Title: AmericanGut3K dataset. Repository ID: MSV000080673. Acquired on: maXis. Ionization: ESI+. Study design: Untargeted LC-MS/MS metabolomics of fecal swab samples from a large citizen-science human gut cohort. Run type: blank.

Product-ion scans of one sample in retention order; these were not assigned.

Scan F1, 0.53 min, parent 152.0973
# ProductMz;rel_int
89.0578;100
90.0598;8
128.0192;8
133.0827;14
142.9649;4
147.0259;6

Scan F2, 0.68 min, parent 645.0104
# ProductMz;rel_int
206.9951;71
331.9520;73
380.7778;44
399.0133;67
439.0220;73
446.8864;51
452.8672;42
453.9562;49
473.4042;73
486.8827;47
497.7720;62
500.5720;58
516.2120;36
568.9442;40
570.2021;51
595.9049;60
641.5230;100
645.0059;78

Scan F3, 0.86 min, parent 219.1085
# ProductMz;rel_int
84.9601;22
143.9929;13
176.9271;11
176.9948;14
217.0746;21
217.1066;100
219.1067;69

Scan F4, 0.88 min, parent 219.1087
# ProductMz;rel_int
97.1044;10
114.9737;8
133.0971;8
153.9348;6
158.1144;5
217.1037;100

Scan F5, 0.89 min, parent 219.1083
# ProductMz;rel_int
85.0646;9
153.8746;9
178.9401;7
194.9447;13
217.0109;7
217.1022;100
219.1066;82

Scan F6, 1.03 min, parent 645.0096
# ProductMz;rel_int
172.9455;50
222.8775;69
259.0468;56
360.8927;58
364.8493;33
445.8690;38
449.1779;79
469.0359;35
524.9356;44
535.6993;35
562.4403;75
563.7028;60
575.9695;46
582.0133;35
583.0123;33
601.0882;58
607.5166;44
622.0320;46
624.5933;69
645.0174;100

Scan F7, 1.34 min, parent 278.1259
# ProductMz;rel_int
135.9038;16
145.0176;10
214.9258;23
219.0936;20
234.1358;12
234.9797;16
239.0246;18
259.1107;100
261.1047;18
267.9922;16

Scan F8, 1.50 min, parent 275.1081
# ProductMz;rel_int
111.0430;4
157.9663;4
168.9985;5
198.9594;5
199.0037;4
234.9517;5
259.1175;4
275.1089;100

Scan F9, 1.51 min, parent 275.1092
# ProductMz;rel_int
84.9565;3
187.0672;5
212.9448;4
229.0324;3
233.1232;4
238.2966;3
245.9641;3
250.9948;4
257.2067;2
259.1142;9
275.1073;100

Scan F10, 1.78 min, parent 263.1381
# ProductMz;rel_int
261.0395;2
261.1299;100
263.1352;32

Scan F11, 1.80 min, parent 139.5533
# ProductMz;rel_int
79.0202;12
100.9882;21
102.9391;13
104.0285;18
113.0383;37
113.9613;15
116.9648;10
117.0386;25
119.0038;11
121.9733;13
126.0420;100
135.0483;51

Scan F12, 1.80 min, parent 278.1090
# ProductMz;rel_int
135.0830;9
204.9230;7
205.0367;8
213.9210;6
214.9854;6
217.1046;5
219.1083;6
224.9866;6
250.8453;6
259.1136;12
273.1314;7
276.1098;100
278.1091;15

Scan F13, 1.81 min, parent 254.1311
# ProductMz;rel_int
87.0426;5
89.0588;34
103.0377;37
103.0739;2
107.0724;2
121.0845;25
131.0692;9
133.0847;55
134.0860;4
147.0628;6
151.0928;3
177.1123;12
195.1274;3
207.1209;36
221.1366;2
235.1159;7
239.1478;100

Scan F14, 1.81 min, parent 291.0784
# ProductMz;rel_int
133.0184;15
145.0144;7
151.0919;12
177.0389;10
192.0043;9
195.0516;14
205.0168;9
215.0423;5
221.0787;9
231.0847;8
239.0232;9
245.0431;5
251.0815;10
265.0927;12
266.9301;8
273.0503;7
289.0858;100
291.0764;27

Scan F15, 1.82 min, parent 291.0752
# ProductMz;rel_int
90.9737;4
115.0042;4
145.0191;4
155.1859;6
159.0301;4
160.0337;4
169.1597;6
195.0447;3
207.0509;4
214.9079;4
221.0517;3
223.0207;4
230.8416;3
231.0771;5
233.0924;3
237.0469;3
249.0350;4
251.0250;4
251.0762;6
264.9486;3
276.1413;4
289.0247;3
289.0860;100
289.1256;3

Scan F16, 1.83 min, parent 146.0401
# ProductMz;rel_int
82.0175;11
84.9580;7
94.9790;6
104.0076;6
104.0290;9
118.0882;6
122.0195;6
124.0208;8
126.0447;11
132.9800;8
133.0356;18
140.0328;7
146.0398;100

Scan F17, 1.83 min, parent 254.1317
# ProductMz;rel_int
77.0525;3
87.0425;17
89.0580;56
95.0823;2
103.0373;48
119.0662;2
121.0841;15
130.0681;3
131.0690;8
133.0852;48
135.1153;3
147.0638;4
148.0635;3
151.1003;4
156.9038;2
163.0992;8
177.1131;15
193.0226;2
195.1179;6
207.1235;31
209.0970;4
213.9206;2
221.1288;3
235.1126;8
236.1213;4
236.9494;2
239.1459;100
250.2593;2

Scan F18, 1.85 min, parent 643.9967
# ProductMz;rel_int
183.9507;37
205.9583;32
219.1960;38
235.9510;60
264.8835;60
329.0144;68
405.1230;42
407.0058;47
421.0500;32
441.8839;37
457.7715;40
463.0351;33
510.7778;40
511.0159;37
513.9057;33
523.0375;47
523.8148;37
533.0464;33
538.0061;52
550.1985;42
568.9809;57
577.1414;37
581.8406;55
587.0552;37
594.9900;55
602.0123;98
640.9925;100
641.3506;35

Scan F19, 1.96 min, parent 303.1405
# ProductMz;rel_int
93.0678;8
105.0699;7
200.9852;7
213.0688;9
258.0634;7
267.0149;9
275.8852;9
278.9883;7
290.0220;8
297.0386;7
303.1414;100

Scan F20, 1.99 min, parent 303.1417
# ProductMz;rel_int
84.9579;11
87.0451;19
146.9982;7
149.9650;9
163.8726;9
184.8633;8
214.9264;7
223.0844;13
228.0611;6
237.0059;7
245.8944;6
256.9253;8
263.1575;5
269.9099;13
276.0672;7
279.9982;11
285.1879;9
290.0141;9
291.8563;10
301.1302;13
303.1396;100

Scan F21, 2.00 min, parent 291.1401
# ProductMz;rel_int
138.9888;2
203.0501;4
231.0647;3
246.8544;4
259.1140;27
264.0186;5
273.0899;2
291.1396;100

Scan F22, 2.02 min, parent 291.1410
# ProductMz;rel_int
151.0903;3
181.0843;4
217.0063;4
231.0621;11
244.9044;9
244.9720;3
251.9694;6
259.1134;27
262.0621;3
272.9133;6
289.1331;3
291.1411;100

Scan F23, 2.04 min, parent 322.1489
# ProductMz;rel_int
158.9281;2
251.8176;2
254.2137;3
265.7688;2
303.1408;100
304.1412;21
320.1189;2

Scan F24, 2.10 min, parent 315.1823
# ProductMz;rel_int
81.0702;5
87.0419;23
89.0566;5
91.0717;6
102.9560;4
103.0375;69
104.0410;10
121.0831;10
131.0661;6
133.0836;17
147.0639;14
151.0949;4
156.0643;5
163.0932;7
175.0952;7
176.0989;5
177.1163;7
191.0885;23
207.1178;5
222.0766;5
239.1581;16
246.1786;4
251.1479;5
263.1513;9
279.1424;100
280.1510;22
281.1558;7
297.1538;39

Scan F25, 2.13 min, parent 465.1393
# ProductMz;rel_int
112.0489;9
119.0878;9
121.1059;8
128.0825;6
143.0302;13
145.0447;5
189.0747;4
195.0582;4
202.0757;6
218.9561;6
239.0749;4
281.9381;9
283.0691;6
286.9238;6
287.0396;7
295.0439;6
313.2052;5
331.1695;7
337.0292;5
387.2304;5
445.1336;5
463.1201;9
465.1363;100

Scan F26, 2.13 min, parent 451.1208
# ProductMz;rel_int
135.0741;8
160.0074;8
169.0174;6
194.8999;7
243.1219;7
252.1311;13
269.1084;5
293.1114;7
321.0415;5
324.2318;8
331.1739;10
337.2098;7
351.1762;7
354.8246;6
367.0384;6
371.1744;9
378.1645;6
383.6961;4
388.9055;5
393.8177;10
402.1813;6
405.0393;5
431.0284;6
449.1548;6
449.2859;5
451.1225;100

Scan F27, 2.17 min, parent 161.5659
# ProductMz;rel_int
100.9907;23
113.0345;8
116.9656;10
125.9645;10
126.0445;18
137.9662;5
139.0516;100
145.0189;8
145.0634;5
148.0585;21

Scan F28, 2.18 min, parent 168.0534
# ProductMz;rel_int
84.9585;21
113.0356;3
115.0049;3
125.0830;3
125.9869;4
126.0425;25
126.9471;2
131.0842;3
132.9764;4
133.0280;7
139.0523;33
143.9979;2
146.0418;4
148.0527;6
155.0394;4
158.9678;2
168.0539;100

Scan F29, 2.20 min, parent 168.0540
# ProductMz;rel_int
84.9577;15
86.9671;3
102.9676;5
113.0361;8
117.0368;5
118.9993;4
125.9823;5
126.0445;38
126.9854;5
133.0107;4
135.0458;10
144.0052;6
146.0456;6
148.0534;11
150.0507;4
168.0523;100

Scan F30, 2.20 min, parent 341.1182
# ProductMz;rel_int
92.0553;7
95.0471;10
119.0488;9
121.0668;11
138.9677;12
173.0249;11
211.0996;7
215.0554;6
244.9360;7
264.1780;11
277.1386;12
279.0128;7
291.1567;7
298.0699;8
316.0229;6
319.9086;8
321.0264;9
321.1185;5
322.1394;7
341.1194;100

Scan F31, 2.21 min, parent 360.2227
# ProductMz;rel_int
85.0639;9
87.0436;100
88.0487;8
95.0475;10
129.0568;9
131.0695;16
133.0836;29
175.0967;16
176.0938;13
177.0270;7
177.1061;17
186.9543;8
190.9625;11
201.1140;10
202.1620;10
219.1225;42
221.0862;13
240.1624;9
263.1489;15
280.1459;9
280.9226;7
298.8659;9
307.1724;71
308.1753;19
308.3516;10
318.0749;8
325.1481;8
355.0853;13

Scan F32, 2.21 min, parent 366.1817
# ProductMz;rel_int
87.0414;5
103.0371;6
211.0443;5
233.0717;7
284.0963;6
308.8638;7
319.1075;4
321.1194;12
323.1221;4
325.9573;6
329.1844;6
337.2004;6
341.3185;8
343.2140;8
343.2411;5
346.9570;7
347.1664;100
348.1715;16
364.1678;5
366.1833;43

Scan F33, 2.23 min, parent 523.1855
# ProductMz;rel_int
81.0303;7
189.0437;9
197.1088;9
206.8053;7
213.1476;8
244.0997;7
250.9500;8
265.1025;7
266.9196;16
269.0316;8
296.9343;10
328.1391;9
353.0806;11
374.9843;10
399.0423;9
402.0206;8
417.2123;16
419.2424;6
429.2200;9
461.1337;7
463.9902;8
469.0767;7
481.7651;8
490.9932;7
501.0165;8
504.0764;7
521.1652;36
523.1857;100

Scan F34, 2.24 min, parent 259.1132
# ProductMz;rel_int
116.9840;12
143.0469;8
199.0900;4
219.0193;6
219.0917;7
259.1155;100

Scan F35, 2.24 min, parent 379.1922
# ProductMz;rel_int
134.9915;10
145.0152;5
241.1530;6
249.0903;6
255.2352;6
275.0723;5
303.1558;12
310.1657;6
330.9751;9
331.2368;5
334.9466;7
337.0146;4
355.2010;15
361.0045;6
361.0910;8
361.1509;52
377.0005;10
377.1402;6
377.1952;6
379.1949;100

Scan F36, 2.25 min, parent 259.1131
# ProductMz;rel_int
85.1007;5
115.0238;4
173.9586;4
216.9185;3
218.9449;3
235.0808;4
236.9015;3
257.0881;3
259.1137;100

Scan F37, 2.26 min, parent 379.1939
# ProductMz;rel_int
155.0117;3
213.0277;3
215.8818;8
227.2106;7
239.0604;6
251.0845;6
269.8048;4
289.0870;4
289.1172;5
319.1354;3
321.2065;4
331.2211;6
356.7945;5
357.2348;4
359.1373;4
361.1042;6
361.1461;18
375.7197;3
376.0670;7
376.1815;5
377.1403;34
377.1950;5
379.1938;100

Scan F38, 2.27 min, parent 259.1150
# ProductMz;rel_int
155.0280;5
204.1012;10
235.9501;7
259.1173;100

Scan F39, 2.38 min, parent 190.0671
# ProductMz;rel_int
111.0569;8
121.9634;5
139.0484;8
139.9801;7
148.0617;9
149.9698;13
152.9744;5
161.0642;34
167.9928;8
177.0426;10
179.0480;6
190.0668;100

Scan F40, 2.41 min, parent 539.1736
# ProductMz;rel_int
87.0411;4
124.9968;6
131.0818;4
177.1120;3
208.8479;4
242.0756;4
243.1184;7
269.0250;3
283.1135;3
327.0369;4
332.2218;4
351.1561;4
376.2034;4
381.1220;4
391.2146;4
392.1908;3
413.9299;3
431.7534;4
438.2488;4
439.2445;12
445.1708;4
449.0822;5
469.9449;3
483.0527;4
495.3554;3
514.6147;4
537.1282;4
539.1706;100

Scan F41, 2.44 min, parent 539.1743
# ProductMz;rel_int
81.0317;7
153.0284;5
167.0038;6
170.0771;7
286.0558;8
309.1212;6
325.0939;8
363.1867;7
398.0236;6
417.2058;8
419.2208;6
427.2337;6
430.7522;9
437.2302;14
438.2413;12
439.2380;6
461.2567;6
462.4916;6
462.8315;6
463.0240;6
496.5631;9
519.4921;8
523.2583;13
525.1003;7
525.2623;6
536.9913;13
537.1942;9
539.1732;100

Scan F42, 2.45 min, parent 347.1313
# ProductMz;rel_int
92.0486;3
107.0843;4
129.0477;3
133.0844;4
134.0814;3
177.0464;4
178.1171;5
207.0490;3
215.9436;4
243.9918;6
263.0763;5
283.7159;4
286.1227;3
301.9709;3
303.1047;3
327.0786;4
345.1490;7
347.1319;100

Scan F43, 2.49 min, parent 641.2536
# ProductMz;rel_int
89.0594;17
133.0845;24
134.0886;3
156.0105;11
177.1113;9
221.1387;3
265.1660;3
271.0323;17
272.0350;2
273.0333;2
327.1973;3
371.2266;100
372.2299;18
373.2359;3

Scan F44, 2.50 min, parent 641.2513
# ProductMz;rel_int
89.0581;22
133.0840;16
156.0117;8
177.1125;9
221.1342;3
271.0303;11
283.1690;2
371.2264;100
372.2327;20
373.2281;3
595.1927;3
639.1847;2

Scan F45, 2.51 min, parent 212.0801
# ProductMz;rel_int
84.9584;5
89.0598;7
102.9670;4
115.0518;4
117.0344;3
118.0481;3
126.0468;4
133.0373;3
133.0819;5
139.0509;19
143.0018;6
153.1252;3
159.0463;4
160.0475;4
161.0622;24
177.0449;5
182.2175;4
183.0781;37
190.0497;3
207.0398;5
212.0782;100

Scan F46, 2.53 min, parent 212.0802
# ProductMz;rel_int
89.0578;7
100.9842;10
112.0144;9
132.0936;10
132.9418;8
139.0489;15
146.0383;20
156.1494;5
160.0519;11
161.0636;29
163.0353;13
164.0340;7
166.9532;6
177.0412;7
179.1046;5
183.0765;48
189.0324;9
190.0683;9
195.1169;6
207.0559;12
209.8563;6
212.0777;100

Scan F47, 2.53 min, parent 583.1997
# ProductMz;rel_int
124.9973;6
153.0290;6
173.1361;7
205.0963;5
233.0691;5
241.0909;6
251.1166;5
261.1578;6
283.1213;6
343.1866;5
380.9856;5
463.2102;9
463.2542;13
481.2559;13
481.2745;13
482.2010;6
482.2646;15
483.2625;16
489.5615;6
505.1023;6
526.0215;5
564.0862;5
567.2676;7
570.0337;5
574.0027;6
581.1815;5
581.2623;7
583.2005;100

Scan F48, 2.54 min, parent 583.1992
# ProductMz;rel_int
109.0050;8
118.0748;6
119.0826;6
166.9978;7
178.1215;8
193.0446;7
199.0876;6
209.0223;6
221.0749;7
265.1077;6
299.0810;6
315.1124;6
325.1143;6
357.0753;6
363.1601;6
372.1699;8
385.2349;6
463.2457;18
467.1522;6
483.2752;7
485.1509;7
505.0305;6
527.0864;6
535.1058;7
535.9901;7
567.2711;8
581.1866;12
583.1965;100

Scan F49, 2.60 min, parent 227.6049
# ProductMz;rel_int
94.0141;5
118.9973;4
135.0500;5
139.0511;20
142.9991;4
145.0162;49
159.0365;6
161.0632;59
163.0285;38
163.9423;5
174.0669;7
181.0376;12
183.0766;52
189.0421;56
197.0869;5
198.9674;4
205.0891;100
206.0970;5
207.0527;39
207.0870;5
208.0611;5
218.0937;6
225.0677;7

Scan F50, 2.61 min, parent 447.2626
# ProductMz;rel_int
87.0425;10
89.0589;23
103.0375;40
131.0678;4
133.0842;21
147.0642;6
175.0945;5
177.1102;12
191.0911;7
207.1208;3
221.1335;4
235.1157;10
279.1404;3
383.2274;5
393.2106;8
411.2244;5
429.2328;100
430.2368;26
431.2347;5
447.2625;13

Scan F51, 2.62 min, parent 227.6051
# ProductMz;rel_int
75.0000;6
83.0830;8
117.9343;7
126.0407;8
137.0088;7
145.0161;38
148.0576;8
152.0652;12
160.0555;9
161.0628;29
163.0278;14
164.0285;8
174.0664;6
181.0456;7
183.0784;70
186.9524;6
187.0253;21
189.0419;13
190.0459;14
196.0923;8
203.0559;6
204.9592;6
205.0148;8
205.0906;100
207.0525;57
208.0562;13
215.0422;6
225.0597;14
